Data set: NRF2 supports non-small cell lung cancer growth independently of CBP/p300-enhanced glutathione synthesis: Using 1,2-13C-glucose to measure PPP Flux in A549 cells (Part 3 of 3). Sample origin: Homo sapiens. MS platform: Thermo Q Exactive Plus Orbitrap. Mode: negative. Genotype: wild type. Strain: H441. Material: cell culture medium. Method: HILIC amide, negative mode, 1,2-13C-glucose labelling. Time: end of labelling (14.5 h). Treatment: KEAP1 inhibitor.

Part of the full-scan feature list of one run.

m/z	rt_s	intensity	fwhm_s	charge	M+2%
312.172	35	8.5e4	3	-	-
250.981	35	7.9e4	19	-	-
225.186	35	9.6e4	42	-	-
129.091	35	6.2e5	8	-	-
116.971	35	1.2e5	3	-	-
119.016	36	1.1e6	3	-	-
130.991	36	9.3e5	2	-	-
172.957	36	8.7e5	42	-	-
248.847	36	5.2e5	7	-	-
60.019	36	2.2e5	2	-	-
248.944	36	8.2e4	2	-	-
146.907	36	1.3e5	3	-	-
311.296	37	1.1e5	5	-	-
185.060	37	8.6e4	3	-	-
289.087	37	8.4e4	1	-	-
397.108	37	8.0e4	3	-	-
119.016	37	1.1e6	2	-	-
460.104	37	1.1e5	2	-	-
117.054	37	7.6e4	6	-	-
188.971	37	9.9e4	5	-	-
301.051	37	7.7e4	2	-	-
127.000	37	9.1e5	3	-	-
248.956	37	3.1e5	41	-	-
232.925	37	2.0e5	42	-	-
117.927	38	5.6e5	2	-	-
156.004	38	1.7e5	10	-	-
95.980	38	8.5e4	6	-	-
175.000	38	7.5e4	10	-	-
215.051	38	7.1e4	1	-	-
135.970	38	1.1e6	5	-	-
248.948	38	8.9e4	4	-	-
305.082	38	4.4e5	3	-	-
249.097	38	3.4e5	2	-	-
379.252	38	9.3e4	7	-	-
255.196	38	7.7e4	9	-	-
106.040	39	5.8e5	1	-	-
314.995	39	9.3e4	3	-	-
306.085	39	7.9e4	3	-	-
135.944	40	1.3e5	38	-	-
138.019	40	1.3e5	4	-	-
119.016	40	1.0e6	1	-	-
148.969	40	1.3e5	2	-	-
323.961	40	7.9e4	7	-	-
165.018	41	1.1e6	43	-	-
127.000	41	8.8e5	2	-	-
249.099	41	5.3e5	4	-	-
135.044	41	1.1e5	3	-	-
174.954	41	7.3e4	7	-	-
248.990	41	2.9e5	40	-	-
122.032	41	7.3e4	4	-	-
127.000	41	1.0e6	2	-	-
248.998	41	9.7e4	5	-	-
248.944	41	8.0e4	2	-	-
130.991	42	1.0e6	12	-	-
213.055	42	5.0e5	3	1	-
209.934	42	7.5e4	12	-	-
116.971	42	1.2e5	2	-	-
346.260	42	7.7e4	6	-	-
208.934	43	6.2e5	13	-	-
140.985	43	3.3e5	11	-	-
210.931	43	2.8e5	13	-	-
146.907	43	1.2e5	5	-	-
135.970	43	1.1e6	6	-	-
248.847	43	5.3e5	6	-	-
248.994	43	1.5e5	26	-	-
116.971	43	1.1e5	2	-	-
248.948	43	1.0e5	5	-	-
129.091	43	5.5e5	5	-	-
66.017	43	1.7e5	13	-	-
117.927	44	6.3e5	5	-	-
166.022	44	1.3e5	9	-	-
120.015	44	7.9e4	18	-	-
127.000	45	8.5e5	1	-	-
132.922	45	1.3e5	26	-	-
162.939	45	1.2e5	7	-	-
173.003	46	1.6e5	11	-	-
121.943	46	1.3e5	10	-	-
63.991	46	1.1e5	11	-	-
256.961	46	1.1e5	30	-	-
134.046	46	2.1e5	10	-	-
117.927	47	6.0e5	7	-	-
116.971	47	9.4e4	4	-	-
118.003	47	1.0e6	1	-	-
293.176	47	9.9e4	4	-	-
90.008	47	1.3e6	1	-	-
249.101	47	4.8e5	6	-	-
137.009	47	1.1e5	5	-	-
135.970	48	1.0e6	4	-	-
169.015	48	3.9e5	3	-	-
140.024	48	3.5e5	3	-	-
145.999	48	3.1e5	3	-	-
192.031	48	1.9e5	2	-	-
180.031	48	1.4e5	3	-	-
248.998	48	1.1e5	3	-	-
141.019	48	7.8e5	3	-	-
273.127	48	4.5e5	3	-	-
114.009	48	3.1e5	3	-	-
222.042	48	2.3e5	3	1	-
220.026	48	1.5e5	3	-	-
195.031	48	1.1e5	3	-	-
193.015	48	8.9e4	4	-	-
166.015	48	8.1e4	2	-	-
155.035	48	5.5e5	3	1	-
116.024	48	4.2e5	4	-	-
145.014	48	9.2e4	7	-	-
132.019	48	1.0e6	1	-	-
144.019	48	8.7e5	3	-	-
109.998	48	7.3e5	3	-	-
117.019	48	4.3e5	1	-	-
181.015	48	2.0e5	3	-	-
196.026	48	1.1e5	3	-	-
167.035	48	8.1e4	4	-	-
242.176	48	7.5e4	5	-	-
94.003	49	1.0e6	1	-	-
122.024	49	4.8e5	3	-	-
172.014	49	1.4e5	4	-	-
439.307	49	8.2e4	3	-	-
142.023	49	7.8e4	3	-	-
119.016	49	8.3e5	3	-	-
105.959	49	7.2e5	2	-	-
183.030	49	1.4e5	3	-	-
117.008	49	1.3e5	4	-	-
100.945	49	8.8e4	2	-	-
91.006	49	8.5e4	3	-	-
187.025	49	7.4e4	7	-	-
117.020	49	4.7e5	3	-	-
473.283	49	2.5e5	3	1	-
128.966	49	2.4e5	2	-	-
156.031	49	1.8e5	3	-	-
307.195	49	1.8e5	3	-	-
158.035	49	1.2e5	5	-	-
175.025	49	1.2e5	4	-	-
273.629	49	1.1e5	4	-	-
197.046	49	7.3e4	6	-	-
126.969	49	7.5e5	3	-	-
321.210	49	3.0e5	3	1	-
98.948	49	2.9e5	3	-	-
171.030	49	2.5e5	3	-	-
143.035	49	2.3e5	3	-	-
421.227	49	1.3e5	2	-	-
485.283	50	1.0e6	3	1	-
121.003	50	6.4e5	3	-	-
303.013	50	1.9e5	14	-	-
350.125	50	1.5e5	4	-	-
337.205	50	1.4e5	3	-	-
381.232	50	9.0e4	4	-	-
242.057	50	8.5e4	3	-	-
89.013	50	7.5e4	6	-	-
112.998	50	3.3e5	3	-	-
309.174	50	2.5e5	3	-	-
168.019	50	1.4e5	4	-	-
439.113	50	8.2e4	4	-	-
148.014	50	1.5e5	3	-	-
176.009	50	8.9e4	4	-	-
200.019	50	8.0e4	2	-	-
119.024	50	5.2e5	4	1	-
131.035	50	2.3e5	4	-	-
170.035	50	1.6e5	4	-	-
487.289	50	8.6e4	2	-	-
186.030	50	7.2e4	4	-	-
339.200	51	1.0e6	3	1	8
146.035	51	3.1e5	5	-	-
279.164	51	2.0e5	3	-	-
136.014	51	1.5e5	5	-	-
135.894	51	1.2e5	6	-	-
121.040	51	8.3e4	4	-	-
248.941	51	7.5e4	2	-	-
185.046	51	3.7e5	3	-	-
167.836	51	2.8e5	9	-	-
353.200	51	1.4e5	3	-	-
159.030	51	1.2e5	5	-	-
295.175	51	1.2e5	3	-	-
147.019	51	9.8e4	3	-	-
348.042	51	8.7e4	15	-	-
279.127	51	8.7e4	2	-	-
347.151	51	7.2e4	3	-	-
135.019	51	2.8e5	7	-	-
169.992	51	2.4e5	85	-	-
133.998	51	8.7e4	5	-	-
653.301	51	7.5e4	5	-	-
601.533	52	1.7e5	4	1	-
96.959	52	1.1e5	6	-	-
188.986	52	9.6e4	2	-	-
383.051	52	8.5e4	2	-	-
149.035	52	8.3e4	6	-	-
294.063	52	8.3e4	2	-	-
187.006	52	3.9e5	3	-	-
147.030	52	3.1e5	3	-	-
172.991	52	1.5e5	4	-	-
95.980	52	7.3e4	10	-	-
158.975	52	2.9e5	2	-	-
140.985	52	2.5e5	1	-	-
319.231	52	1.9e5	3	-	-
160.014	52	1.8e5	6	-	-
217.011	52	1.7e5	17	-	-
299.149	52	9.5e4	2	-	-
341.160	52	9.0e4	3	-	-
248.948	52	8.4e4	3	-	-
161.010	52	7.8e4	7	-	-
249.096	52	3.2e5	2	-	-
321.174	52	2.9e5	3	-	-
194.988	52	1.1e5	4	-	-
154.941	52	7.9e4	2	-	-
291.007	52	7.7e4	5	-	-
107.024	53	1.2e6	3	1	-
248.846	53	4.9e5	8	-	-
100.932	53	2.6e5	5	-	-
117.020	53	1.9e5	2	-	-
91.021	53	2.6e5	1	-	-
281.143	53	1.2e5	3	-	-
162.981	53	8.1e4	3	-	-
66.008	53	1.1e6	3	-	-
305.215	53	2.0e5	4	-	-
137.966	53	1.7e5	3	-	-
136.973	53	1.2e5	3	-	-
291.200	53	1.1e5	4	-	-
273.017	53	1.1e5	6	-	-
250.144	53	2.1e5	4	-	-
241.010	53	9.5e4	5	-	-
188.046	53	8.9e4	4	-	-
327.164	53	7.3e4	2	-	-
377.282	54	1.5e5	3	-	-
248.952	54	1.3e5	5	-	-
274.003	54	1.1e5	3	-	-
305.023	54	9.1e4	8	-	-
146.986	54	8.7e4	3	-	-
577.447	54	8.5e4	2	-	-
128.045	54	7.5e4	5	-	-
564.344	54	1.3e6	3	1	9
529.463	54	7.7e5	3	1	-
681.297	54	4.9e5	3	1	-
519.405	54	3.7e5	2	1	-
346.177	54	2.0e5	3	-	-
77.258	54	1.6e5	1	-	-
200.998	54	1.4e5	7	-	-
508.282	54	1.4e5	3	-	-
157.060	54	1.2e5	4	-	-
127.050	54	1.2e5	15	-	-
545.457	54	1.1e5	3	-	-
161.046	54	8.2e4	3	-	-
268.094	54	8.0e4	7	-	-
142.040	54	7.5e4	10	-	-
698.287	54	3.0e5	3	1	-
349.251	54	2.6e5	4	1	-
678.297	54	2.1e5	3	-	-
533.421	54	2.0e5	2	1	-
431.139	54	1.6e5	4	-	-
605.479	54	1.6e5	2	-	-
516.406	54	1.2e5	2	-	-
163.907	54	1.2e5	3	-	-
248.998	54	1.1e5	4	-	-
580.339	54	1.1e5	3	-	-
148.906	54	1.1e5	4	-	-
280.945	54	9.8e4	3	-	-
97.003	54	9.8e4	3	-	-
671.268	54	8.5e4	3	-	-
144.044	54	7.9e4	5	-	-
621.474	54	7.5e4	2	-	-
376.286	55	3.2e5	2	-	-
595.542	55	2.9e5	2	1	-
479.374	55	2.7e5	2	1	-
120.019	55	2.6e5	8	-	-
192.883	55	2.5e5	4	-	-
471.943	55	2.3e5	8	-	-
190.883	55	2.3e5	4	-	-
171.831	55	1.5e5	9	-	-
447.134	55	1.5e5	3	-	-
623.573	55	1.4e5	2	-	-
92.994	55	1.4e5	3	-	-
183.138	55	1.2e5	4	-	-
360.193	55	1.2e5	3	-	-
224.032	55	1.0e5	2	-	-
209.004	55	1.0e5	5	-	-
595.102	55	9.1e4	3	-	-
655.122	55	7.8e4	2	-	-
417.337	55	7.6e4	2	-	-
359.296	55	4.9e5	3	1	-
117.018	55	3.2e5	10	-	-
511.277	55	1.7e5	3	1	-
423.312	55	1.5e5	2	-	-
395.390	55	1.5e5	3	-	-
144.991	55	1.4e5	3	-	-
409.311	55	9.8e4	2	-	-
169.086	55	7.7e4	5	-	-
225.062	55	1.0e6	4	-	-
367.358	55	3.9e5	2	-	-
381.374	55	1.6e5	2	-	-
225.080	55	1.6e5	7	-	-
353.343	55	1.5e5	3	-	-
155.873	55	8.5e4	2	-	-
266.078	55	7.6e4	11	-	-
171.873	55	1.1e5	3	-	-
387.098	55	1.0e5	2	-	-
337.311	55	9.0e4	2	-	-
166.040	56	8.0e5	4	-	-
248.963	56	7.4e5	24	-	-
149.009	56	4.7e5	5	-	-
527.235	56	3.9e5	3	1	-
235.064	56	3.3e5	3	-	-
257.939	56	2.6e5	7	-	-
134.864	56	2.2e5	3	-	-
325.311	56	2.0e5	3	-	-
390.813	56	1.8e5	3	-	-
259.936	56	1.7e5	3	-	-
386.819	56	1.5e5	3	-	-
213.963	56	1.4e5	4	-	-
226.061	56	1.2e5	2	-	-
467.214	56	1.2e5	2	-	-
655.068	56	1.0e5	2	-	-
350.861	56	9.2e4	2	-	-
361.312	56	7.3e4	2	-	-
311.296	56	1.5e6	3	1	-
339.327	56	8.1e5	3	1	-
351.185	56	4.6e5	2	-	-
521.083	56	3.2e5	4	-	-
352.858	56	2.6e5	2	-	-
388.816	56	2.3e5	3	-	-
354.855	56	1.6e5	2	-	-
655.422	56	1.1e5	2	-	-
471.173	56	9.8e4	2	-	-
138.019	56	9.4e4	3	-	-
388.156	56	9.3e5	3	-	-
239.129	56	7.4e5	3	-	-
581.050	56	3.1e5	4	-	-
156.000	56	3.0e5	27	-	-
522.083	56	1.9e5	3	-	-
286.951	56	1.2e5	1	-	-
220.146	56	1.2e5	2	-	-
174.030	56	1.0e5	3	-	-
108.019	56	1.1e6	3	-	-
68.994	56	6.0e5	3	-	-
297.280	56	5.0e5	3	-	-
343.170	56	4.0e5	3	-	-
169.833	56	3.1e5	9	-	-
265.181	56	2.4e5	2	-	-
399.323	56	2.0e5	2	-	-
136.998	56	1.8e5	3	-	-
74.989	56	1.7e5	5	-	-
264.161	56	1.6e5	2	-	-
513.219	56	1.5e5	3	-	-
93.018	56	1.3e5	4	-	-
176.997	56	1.3e5	5	-	-
197.962	56	1.2e5	2	-	-
321.220	56	1.1e5	3	-	-
428.874	56	1.0e5	2	-	-
488.238	57	1.3e6	3	1	-
242.176	57	1.2e6	3	1	-
157.122	57	1.0e6	5	-	-
90.008	57	5.6e5	1	-	-
390.240	57	4.6e5	3	-	-
93.000	57	3.1e5	4	-	-
431.033	57	2.9e5	3	-	-
433.066	57	2.9e5	4	1	-
381.195	57	2.6e5	3	-	-
381.029	57	1.5e5	2	-	-
284.421	57	1.2e5	3	-	-
425.306	57	1.1e5	3	-	-
120.037	57	1.0e5	4	-	-
233.154	57	8.7e5	3	1	-
365.267	57	8.0e5	3	-	-
329.270	57	5.8e5	3	-	-
70.816	57	3.7e5	3	-	-
567.536	57	3.3e5	2	-	-
326.270	57	3.1e5	2	-	-
449.044	57	1.9e5	2	-	-
363.184	57	1.7e5	3	-	-
173.117	57	1.6e5	8	-	-
169.122	57	1.4e5	19	-	-
439.265	57	1.4e5	3	-	-
419.051	57	1.3e5	2	-	-
61.019	57	1.1e5	3	-	-
167.019	57	2.2e5	3	-	-
390.847	57	2.2e5	15	-	-
337.188	57	2.1e5	2	-	-
381.241	57	2.0e5	2	-	-
433.971	57	1.9e5	4	-	-
95.980	57	1.9e5	5	-	-
309.280	57	1.8e5	3	-	-
389.159	57	1.8e5	4	-	-
327.058	57	1.6e5	5	-	-
279.161	57	1.6e5	2	-	-
221.154	57	1.5e5	4	-	-
275.165	57	1.4e5	2	-	-
93.562	57	1.4e5	4	-	-
128.009	57	1.2e5	5	-	-
73.170	57	1.1e5	2	-	-
169.873	57	9.6e4	10	-	-
104.024	57	1.5e6	3	-	-
417.322	57	1.2e6	3	1	-
225.007	57	7.6e5	4	-	-
507.031	57	6.3e5	3	1	26
186.113	57	4.5e5	3	-	-
315.254	57	4.3e5	3	-	-
369.301	57	4.1e5	3	-	-
345.032	57	3.6e5	2	-	-
279.233	57	3.0e5	3	-	-
353.210	57	2.5e5	2	-	-
155.035	57	2.4e5	3	-	-
267.233	57	2.4e5	4	-	-
298.239	57	2.4e5	3	-	-
